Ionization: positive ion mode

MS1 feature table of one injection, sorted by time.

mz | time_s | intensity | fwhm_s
616.573 | 945 | 3.9e1 | 5
672.646 | 945 | 3.7e1 | 5
635.633 | 945 | 3.4e1 | 4
614.562 | 945 | 3.1e1 | 13
569.584 | 945 | 2.5e1 | 6
572.511 | 945 | 2.2e1 | 4
514.532 | 945 | 2.0e1 | 11
533.473 | 945 | 1.7e1 | 4
685.651 | 945 | 1.5e1 | 5
101.967 | 945 | 1.0e1 | 6
636.636 | 946 | 5.4e1 | 5
579.558 | 946 | 3.7e1 | 7
508.477 | 946 | 3.5e1 | 6
611.625 | 946 | 2.7e1 | 8
532.486 | 946 | 2.7e1 | 4
568.438 | 946 | 1.8e1 | 4
621.435 | 946 | 1.6e1 | 7
728.696 | 946 | 1.5e1 | 5
526.530 | 946 | 4.5e1 | 19
496.490 | 946 | 2.9e1 | 5
586.524 | 946 | 2.8e1 | 5
223.992 | 946 | 2.7e1 | 3
661.640 | 946 | 2.2e1 | 7
245.885 | 946 | 2.0e1 | 11
129.986 | 946 | 1.7e1 | 12
112.088 | 946 | 1.7e1 | 6
138.981 | 946 | 1.6e1 | 5
565.545 | 947 | 3.8e1 | 7
674.662 | 947 | 3.4e1 | 8
623.629 | 947 | 3.2e1 | 10
546.500 | 947 | 3.1e1 | 5
603.560 | 947 | 3.0e1 | 9
637.651 | 947 | 2.8e1 | 4
744.738 | 947 | 1.3e1 | 4
551.531 | 947 | 3.8e1 | 5
573.400 | 947 | 3.5e1 | 7
229.142 | 947 | 2.6e1 | 12
158.963 | 947 | 2.5e1 | 4
702.698 | 947 | 2.2e1 | 4
468.456 | 947 | 1.4e1 | 6
551.537 | 948 | 4.4e1 | 16
625.669 | 948 | 2.5e1 | 4
639.651 | 948 | 2.4e1 | 4
544.486 | 948 | 2.2e1 | 9
407.330 | 948 | 1.1e1 | 5
534.498 | 948 | 5.2e1 | 9
512.512 | 948 | 3.2e1 | 4
573.387 | 948 | 2.7e1 | 4
705.688 | 948 | 1.9e1 | 2
510.496 | 949 | 4.9e1 | 20
577.554 | 949 | 3.1e1 | 6
494.453 | 949 | 2.7e1 | 4
657.606 | 949 | 1.9e1 | 5
535.494 | 949 | 1.9e1 | 7
597.619 | 949 | 1.8e1 | 8
157.085 | 949 | 1.0e1 | 4
630.592 | 949 | 4.3e1 | 8
644.611 | 949 | 4.3e1 | 13
642.582 | 949 | 3.1e1 | 5
600.548 | 949 | 3.0e1 | 3
520.490 | 949 | 2.7e1 | 8
656.602 | 949 | 2.6e1 | 4
651.669 | 949 | 2.5e1 | 5
704.702 | 949 | 2.3e1 | 4
509.489 | 949 | 1.8e1 | 6
186.151 | 949 | 1.5e1 | 11
715.189 | 949 | 1.2e1 | 4
545.478 | 949 | 1.2e1 | 8
117.964 | 949 | 1.1e1 | 4
688.660 | 950 | 3.0e1 | 7
569.575 | 950 | 2.6e1 | 5
598.630 | 950 | 2.6e1 | 5
165.993 | 950 | 2.6e1 | 10
570.608 | 950 | 2.4e1 | 2
484.489 | 950 | 1.9e1 | 8
685.633 | 950 | 1.6e1 | 6
927.256 | 950 | 1.6e1 | 3
653.678 | 950 | 1.6e1 | 6
527.523 | 950 | 1.4e1 | 3
574.528 | 950 | 4.5e1 | 6
628.585 | 950 | 3.5e1 | 7
182.964 | 950 | 3.4e1 | 22
560.517 | 950 | 3.3e1 | 6
558.505 | 950 | 3.1e1 | 9
146.983 | 950 | 2.9e1 | 12
677.664 | 950 | 2.7e1 | 5
142.993 | 950 | 2.4e1 | 6
549.510 | 950 | 2.3e1 | 5
497.483 | 950 | 1.7e1 | 6
284.907 | 950 | 1.6e1 | 3
495.474 | 950 | 1.4e1 | 9
529.369 | 951 | 5.4e1 | 8
588.550 | 951 | 4.6e1 | 5
652.664 | 951 | 3.6e1 | 13
635.622 | 951 | 3.2e1 | 3
642.604 | 951 | 2.9e1 | 6
494.463 | 951 | 2.3e1 | 4
632.603 | 951 | 4.8e1 | 5
586.525 | 951 | 2.7e1 | 7
665.666 | 951 | 2.4e1 | 10
682.639 | 951 | 2.1e1 | 5
470.465 | 951 | 1.7e1 | 4
468.445 | 951 | 1.4e1 | 5
557.589 | 951 | 1.0e1 | 5
602.569 | 952 | 4.7e1 | 8
664.656 | 952 | 3.4e1 | 3
186.983 | 952 | 3.3e1 | 9
690.688 | 952 | 3.1e1 | 8
718.710 | 952 | 2.2e1 | 4
487.343 | 952 | 1.4e1 | 5
660.636 | 952 | 5.2e1 | 29
145.958 | 952 | 3.1e1 | 23
706.701 | 952 | 2.5e1 | 5
701.655 | 952 | 1.9e1 | 4
674.648 | 953 | 4.2e1 | 6
496.484 | 953 | 3.9e1 | 7
539.532 | 953 | 3.0e1 | 13
464.400 | 953 | 2.3e1 | 4
542.558 | 953 | 2.0e1 | 5
732.743 | 953 | 1.7e1 | 5
138.979 | 953 | 1.5e1 | 3
149.024 | 953 | 1.1e1 | 8
630.593 | 953 | 4.6e1 | 3
605.585 | 953 | 3.4e1 | 4
508.483 | 953 | 3.4e1 | 4
565.552 | 953 | 3.3e1 | 9
609.623 | 953 | 3.0e1 | 2
223.990 | 953 | 2.8e1 | 6
597.614 | 953 | 2.6e1 | 4
695.728 | 953 | 2.0e1 | 8
518.474 | 953 | 1.9e1 | 11
568.435 | 953 | 1.5e1 | 5
703.676 | 953 | 1.2e1 | 5
162.910 | 953 | 1.0e1 | 8
638.657 | 954 | 4.2e1 | 6
553.549 | 954 | 3.5e1 | 9
633.611 | 954 | 2.7e1 | 10
694.717 | 954 | 2.2e1 | 2
718.703 | 954 | 2.0e1 | 6
478.438 | 954 | 1.8e1 | 6
646.629 | 954 | 5.3e1 | 3
498.496 | 954 | 3.2e1 | 12
600.539 | 954 | 2.9e1 | 14
728.703 | 954 | 1.7e1 | 4
304.971 | 954 | 1.1e1 | 7
100.957 | 954 | 1.1e1 | 5
143.959 | 955 | 5.5e1 | 5
595.597 | 955 | 4.1e1 | 14
619.598 | 955 | 3.5e1 | 9
704.682 | 955 | 2.9e1 | 6
525.519 | 955 | 2.6e1 | 5
537.517 | 955 | 2.3e1 | 5
710.654 | 955 | 1.8e1 | 5
639.547 | 955 | 1.1e1 | 4
577.539 | 955 | 3.3e1 | 4
601.543 | 955 | 2.4e1 | 5
158.964 | 955 | 2.0e1 | 4
511.507 | 955 | 1.9e1 | 4
484.477 | 955 | 1.8e1 | 8
533.488 | 955 | 1.6e1 | 2
663.658 | 956 | 3.4e1 | 6
146.983 | 956 | 3.3e1 | 4
243.883 | 956 | 3.3e1 | 15
563.527 | 956 | 2.9e1 | 10
720.727 | 956 | 2.1e1 | 6
716.695 | 956 | 2.1e1 | 6
730.708 | 956 | 1.9e1 | 9
245.880 | 956 | 1.9e1 | 6
509.484 | 956 | 1.6e1 | 3
499.508 | 956 | 1.0e1 | 6
588.556 | 956 | 4.9e1 | 5
676.663 | 956 | 4.4e1 | 6
581.585 | 956 | 3.8e1 | 13
569.585 | 956 | 3.5e1 | 7
656.614 | 956 | 3.2e1 | 6
506.471 | 956 | 2.3e1 | 10
657.604 | 956 | 1.8e1 | 5
640.691 | 956 | 1.8e1 | 3
456.452 | 956 | 1.5e1 | 4
399.306 | 956 | 1.5e1 | 9
664.667 | 957 | 4.5e1 | 5
658.630 | 957 | 3.8e1 | 8
612.539 | 957 | 2.7e1 | 8
572.519 | 957 | 2.7e1 | 13
103.959 | 957 | 1.9e1 | 8
813.188 | 957 | 1.1e1 | 4
536.515 | 957 | 5.5e1 | 29
646.620 | 957 | 5.0e1 | 5
680.700 | 957 | 3.1e1 | 9
635.635 | 957 | 3.1e1 | 6
186.981 | 957 | 3.0e1 | 11
687.663 | 957 | 2.3e1 | 14
639.657 | 957 | 1.9e1 | 4
406.337 | 958 | 1.9e1 | 4
610.618 | 958 | 5.5e1 | 32
522.503 | 958 | 4.4e1 | 11
561.520 | 958 | 2.5e1 | 7
599.509 | 958 | 1.3e1 | 7
611.525 | 958 | 1.1e1 | 5
632.600 | 959 | 5.4e1 | 6
644.607 | 959 | 4.2e1 | 36
512.509 | 959 | 3.9e1 | 12
496.479 | 959 | 3.5e1 | 11
631.595 | 959 | 2.9e1 | 10
704.700 | 959 | 2.6e1 | 6
471.319 | 959 | 2.1e1 | 3
182.190 | 959 | 1.7e1 | 12
100.961 | 959 | 1.3e1 | 3
609.608 | 959 | 3.6e1 | 6
185.113 | 959 | 1.2e1 | 4
497.492 | 959 | 1.2e1 | 4
548.512 | 960 | 4.9e1 | 14
614.555 | 960 | 3.6e1 | 5
637.634 | 960 | 3.4e1 | 7
605.568 | 960 | 3.3e1 | 4
215.125 | 960 | 2.7e1 | 23
656.601 | 960 | 2.7e1 | 6
537.510 | 960 | 2.5e1 | 4
485.347 | 960 | 2.3e1 | 11
102.127 | 960 | 1.7e1 | 5
513.522 | 960 | 1.7e1 | 7
514.536 | 960 | 1.7e1 | 7
745.724 | 960 | 1.2e1 | 4
621.618 | 960 | 3.9e1 | 10
506.461 | 960 | 2.5e1 | 5
625.651 | 960 | 2.4e1 | 6
399.314 | 960 | 1.9e1 | 5
744.736 | 960 | 1.8e1 | 3
112.086 | 960 | 1.8e1 | 12
124.088 | 960 | 1.0e1 | 3
355.286 | 960 | 1.0e1 | 4
616.574 | 961 | 5.4e1 | 21
623.636 | 961 | 3.9e1 | 8
217.103 | 961 | 1.2e1 | 4
560.516 | 961 | 4.2e1 | 12
688.673 | 961 | 3.4e1 | 12
704.689 | 961 | 3.2e1 | 10
670.637 | 961 | 2.7e1 | 5
546.493 | 961 | 2.5e1 | 5
583.597 | 961 | 2.4e1 | 7
523.487 | 961 | 2.2e1 | 2
398.293 | 961 | 1.9e1 | 6
559.487 | 961 | 1.5e1 | 6
624.643 | 962 | 4.3e1 | 14
226.955 | 962 | 3.2e1 | 7
658.620 | 963 | 3.8e1 | 4
534.503 | 963 | 3.4e1 | 8
603.552 | 963 | 3.2e1 | 5
586.520 | 963 | 2.8e1 | 5
569.580 | 963 | 2.7e1 | 4
615.561 | 963 | 2.3e1 | 10
544.485 | 963 | 1.9e1 | 10
472.482 | 963 | 1.2e1 | 3
551.533 | 963 | 3.4e1 | 3
623.630 | 963 | 3.1e1 | 4
516.458 | 963 | 1.1e1 | 6
413.267 | 964 | 3.7e1 | 20
482.458 | 964 | 2.3e1 | 5
514.527 | 964 | 1.8e1 | 4
558.483 | 964 | 1.7e1 | 3
671.644 | 964 | 1.3e1 | 5
683.615 | 964 | 1.1e1 | 4
483.476 | 964 | 1.1e1 | 5
650.656 | 964 | 5.4e1 | 10
588.544 | 964 | 4.7e1 | 15
140.996 | 964 | 4.4e1 | 10
674.656 | 964 | 4.2e1 | 15
555.567 | 964 | 2.9e1 | 6
572.518 | 964 | 2.8e1 | 7
645.617 | 964 | 2.7e1 | 7
338.343 | 964 | 2.3e1 | 8
545.492 | 964 | 1.6e1 | 4
521.487 | 964 | 1.3e1 | 4
507.272 | 964 | 1.0e1 | 6
630.592 | 965 | 5.3e1 | 33
610.628 | 965 | 5.0e1 | 6
621.610 | 965 | 4.4e1 | 4
690.698 | 965 | 3.5e1 | 4
508.479 | 965 | 3.0e1 | 8
571.483 | 965 | 2.4e1 | 5
928.237 | 965 | 1.5e1 | 5
822.524 | 965 | 1.1e1 | 4
721.750 | 965 | 9.2e0 | 5
441.306 | 965 | 4.3e1 | 10
556.569 | 965 | 3.7e1 | 11
427.294 | 965 | 2.5e1 | 6
112.518 | 965 | 1.8e1 | 5
551.536 | 966 | 3.2e1 | 13
549.518 | 966 | 2.5e1 | 4
584.611 | 966 | 2.4e1 | 10
103.954 | 966 | 2.2e1 | 5
667.709 | 966 | 1.6e1 | 4
497.483 | 966 | 1.4e1 | 9
217.099 | 966 | 1.1e1 | 4
638.661 | 966 | 4.6e1 | 7
226.950 | 966 | 4.2e1 | 4
628.577 | 966 | 4.2e1 | 15
140.994 | 966 | 3.5e1 | 14
146.983 | 966 | 3.4e1 | 8
642.594 | 966 | 3.3e1 | 5
643.605 | 966 | 2.5e1 | 9
523.506 | 966 | 1.9e1 | 7
605.579 | 967 | 4.3e1 | 10
676.672 | 967 | 4.2e1 | 11
670.621 | 967 | 2.8e1 | 5
546.485 | 967 | 2.7e1 | 5
671.626 | 967 | 2.0e1 | 2
535.509 | 967 | 2.0e1 | 4
406.317 | 967 | 1.6e1 | 5
470.464 | 967 | 1.5e1 | 3
143.959 | 967 | 5.3e1 | 8
579.564 | 967 | 4.2e1 | 38
617.576 | 967 | 4.1e1 | 18
508.490 | 967 | 3.0e1 | 6
141.986 | 967 | 2.8e1 | 4
704.701 | 967 | 2.7e1 | 4
583.603 | 967 | 2.7e1 | 4
509.477 | 967 | 1.9e1 | 5
136.025 | 967 | 1.5e1 | 5
304.974 | 967 | 1.4e1 | 4
603.558 | 968 | 3.7e1 | 11
579.557 | 968 | 3.7e1 | 7
575.529 | 968 | 3.3e1 | 8
679.693 | 968 | 2.9e1 | 7
549.511 | 968 | 2.9e1 | 10
653.683 | 968 | 2.7e1 | 5
673.646 | 968 | 2.5e1 | 4
518.457 | 968 | 2.4e1 | 4
525.511 | 968 | 2.4e1 | 11
112.089 | 968 | 2.1e1 | 3
514.517 | 968 | 1.7e1 | 6
616.583 | 968 | 5.4e1 | 6
534.501 | 968 | 4.3e1 | 8
619.600 | 968 | 4.2e1 | 11
647.634 | 968 | 3.0e1 | 5
716.692 | 968 | 2.6e1 | 6
129.988 | 968 | 2.6e1 | 6
498.507 | 968 | 2.2e1 | 13
629.586 | 968 | 2.1e1 | 7
707.722 | 968 | 1.3e1 | 3
652.671 | 969 | 4.4e1 | 5
569.574 | 969 | 3.4e1 | 7
703.686 | 969 | 2.0e1 | 12
484.478 | 969 | 2.0e1 | 7
142.992 | 969 | 1.9e1 | 5
527.533 | 969 | 1.6e1 | 4
100.011 | 969 | 1.3e1 | 11
624.633 | 969 | 4.9e1 | 4
581.584 | 969 | 4.5e1 | 6
607.595 | 969 | 4.5e1 | 23
692.700 | 969 | 4.0e1 | 7
600.549 | 969 | 3.1e1 | 4
700.653 | 969 | 2.6e1 | 3
572.504 | 969 | 2.3e1 | 5
399.304 | 969 | 1.9e1 | 3
186.149 | 969 | 1.4e1 | 6
666.675 | 970 | 3.9e1 | 7
570.588 | 970 | 2.9e1 | 15
664.677 | 970 | 4.4e1 | 7
706.716 | 970 | 2.3e1 | 9
541.549 | 970 | 2.2e1 | 5
601.538 | 970 | 1.9e1 | 4
492.448 | 970 | 1.8e1 | 6
124.085 | 970 | 1.0e1 | 5
548.521 | 971 | 4.7e1 | 13
526.536 | 971 | 2.9e1 | 8
141.984 | 971 | 2.7e1 | 5
700.669 | 971 | 2.6e1 | 2
561.513 | 971 | 2.5e1 | 12
301.148 | 971 | 2.1e1 | 11
537.524 | 971 | 2.0e1 | 2
740.688 | 971 | 1.5e1 | 3
483.467 | 971 | 1.3e1 | 5
615.553 | 971 | 3.0e1 | 10
542.550 | 971 | 2.8e1 | 5
243.883 | 971 | 2.2e1 | 4
712.683 | 971 | 2.1e1 | 3
533.486 | 971 | 1.8e1 | 8
469.917 | 971 | 1.6e1 | 4
355.286 | 971 | 1.5e1 | 7
591.557 | 972 | 4.3e1 | 27
633.608 | 972 | 4.1e1 | 22
182.188 | 972 | 2.1e1 | 7
523.499 | 972 | 2.0e1 | 7
927.247 | 972 | 1.7e1 | 5
540.551 | 972 | 5.0e1 | 12
664.665 | 972 | 4.8e1 | 8
526.524 | 972 | 3.6e1 | 10
520.483 | 972 | 2.8e1 | 26
103.957 | 972 | 2.8e1 | 4
494.467 | 972 | 2.6e1 | 5
670.615 | 972 | 2.6e1 | 5
539.540 | 972 | 2.5e1 | 6
624.645 | 973 | 5.4e1 | 5
588.546 | 973 | 4.3e1 | 11
574.534 | 973 | 3.9e1 | 7
605.569 | 973 | 3.4e1 | 6
640.569 | 973 | 2.0e1 | 5
304.972 | 973 | 1.4e1 | 4
522.500 | 973 | 3.6e1 | 8
